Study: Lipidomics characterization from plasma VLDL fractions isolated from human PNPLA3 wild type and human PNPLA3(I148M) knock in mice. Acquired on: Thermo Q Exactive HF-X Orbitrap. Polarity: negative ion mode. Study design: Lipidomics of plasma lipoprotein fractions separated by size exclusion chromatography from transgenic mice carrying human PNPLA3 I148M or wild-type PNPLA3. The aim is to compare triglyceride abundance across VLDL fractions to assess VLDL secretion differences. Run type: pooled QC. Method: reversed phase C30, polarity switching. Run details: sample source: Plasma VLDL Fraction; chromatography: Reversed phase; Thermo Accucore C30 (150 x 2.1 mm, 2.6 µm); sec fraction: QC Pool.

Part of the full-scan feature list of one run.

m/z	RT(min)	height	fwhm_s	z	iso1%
845.871	22.33	1.0e5	21	-	-
943.980	22.33	1.0e5	8	-	-
480.958	22.33	9.8e4	6	-	-
902.937	22.33	9.5e4	4	-	-
327.093	22.33	9.3e4	4	-	-
385.939	22.34	3.2e5	12	-	-
313.047	22.34	2.2e5	6	-	-
212.988	22.34	2.1e5	6	-	-
243.954	22.34	1.8e5	10	-	-
285.967	22.34	1.6e5	9	-	-
819.819	22.34	1.6e5	7	-	-
279.010	22.34	1.5e5	7	-	-
301.077	22.34	1.3e5	4	-	-
371.902	22.34	1.3e5	12	-	-
400.910	22.34	1.3e5	5	-	-
358.085	22.34	1.2e5	6	-	-
314.953	22.34	1.2e5	6	-	-
253.089	22.34	1.2e5	9	-	-
315.103	22.34	1.1e5	24	-	-
294.098	22.34	1.0e5	13	-	-
216.981	22.34	1.0e5	7	-	-
293.103	22.34	9.7e4	7	-	-
691.698	22.35	3.0e5	13	-	-
374.907	22.35	2.4e5	9	-	-
321.944	22.35	1.6e5	5	-	-
334.998	22.35	1.4e5	5	-	-
401.099	22.35	1.2e5	5	-	-
470.973	22.35	1.2e5	6	-	-
265.951	22.35	1.2e5	3	-	-
341.158	22.35	1.1e5	5	-	-
469.427	22.35	1.1e5	7	-	-
929.965	22.35	9.1e4	7	1	82
353.955	22.36	3.2e5	7	-	-
455.411	22.36	2.6e5	21	-	-
709.645	22.36	2.3e5	7	1	41
292.091	22.36	1.9e5	7	-	-
344.091	22.36	1.7e5	6	-	-
594.592	22.36	1.7e5	9	-	-
226.964	22.36	1.5e5	11	-	-
586.838	22.36	1.4e5	108	-	-
362.940	22.36	1.3e5	9	-	-
706.718	22.36	1.2e5	11	-	-
343.926	22.36	1.2e5	6	-	-
737.582	22.36	1.2e5	7	-	-
400.109	22.36	1.1e5	9	-	-
846.874	22.36	1.1e5	6	-	-
315.143	22.36	1.1e5	19	-	-
562.943	22.36	1.1e5	8	-	-
1029.873	22.36	1.1e5	31	-	-
538.960	22.36	1.1e5	4	-	-
638.620	22.36	1.0e5	5	-	-
258.121	22.36	1.0e5	13	-	-
986.029	22.36	1.0e5	6	-	-
734.749	22.36	9.7e4	14	-	-
280.083	22.36	9.3e4	5	-	-
626.580	22.36	2.5e5	36	-	-
369.103	22.36	2.4e5	10	-	-
535.936	22.36	1.5e5	7	-	-
524.513	22.36	1.4e5	13	-	-
469.914	22.36	1.3e5	11	-	-
957.997	22.36	1.1e5	10	-	-
901.933	22.36	1.0e5	8	-	-
776.796	22.36	1.0e5	5	-	-
308.916	22.36	1.0e5	7	-	-
817.840	22.36	9.8e4	26	-	-
536.885	22.36	9.2e4	10	-	-
578.870	22.36	9.2e4	8	-	-
412.389	22.36	9.0e4	5	-	-
346.997	22.37	1.5e5	7	-	-
266.075	22.37	1.1e5	4	-	-
277.072	22.37	1.0e5	3	-	-
848.854	22.37	1.0e5	8	-	-
486.952	22.37	9.9e4	14	-	-
489.931	22.37	9.7e4	9	-	-
315.082	22.37	9.6e4	22	-	-
1098.976	22.37	9.1e4	8	-	-
300.976	22.38	1.3e5	27	-	-
860.592	22.38	1.2e5	33	-	-
494.853	22.39	1.1e5	39	-	-
225.113	22.39	1.0e5	9	-	-
389.078	22.41	1.2e5	33	-	-
762.780	22.41	1.1e5	7	-	-
798.607	22.42	1.0e5	8	-	-
230.986	22.43	3.7e5	24	-	-
514.922	22.43	1.3e5	33	-	-
208.072	22.44	9.9e4	6	-	-
709.673	22.45	1.7e5	31	-	-
426.951	22.45	9.0e4	6	-	-
688.958	22.46	3.0e5	162	-	-
248.949	22.46	2.4e5	14	-	-
929.966	22.46	1.1e5	5	-	-
225.114	22.47	1.2e5	8	-	-
472.407	22.47	9.5e4	7	-	-
284.943	22.47	9.2e4	16	-	-
814.602	22.48	1.4e5	23	-	-
710.676	22.48	1.3e5	14	-	-
584.841	22.49	9.8e4	12	-	-
317.966	22.49	9.7e4	14	-	-
249.150	22.50	1.4e5	40	-	-
250.161	22.50	1.3e5	12	-	-
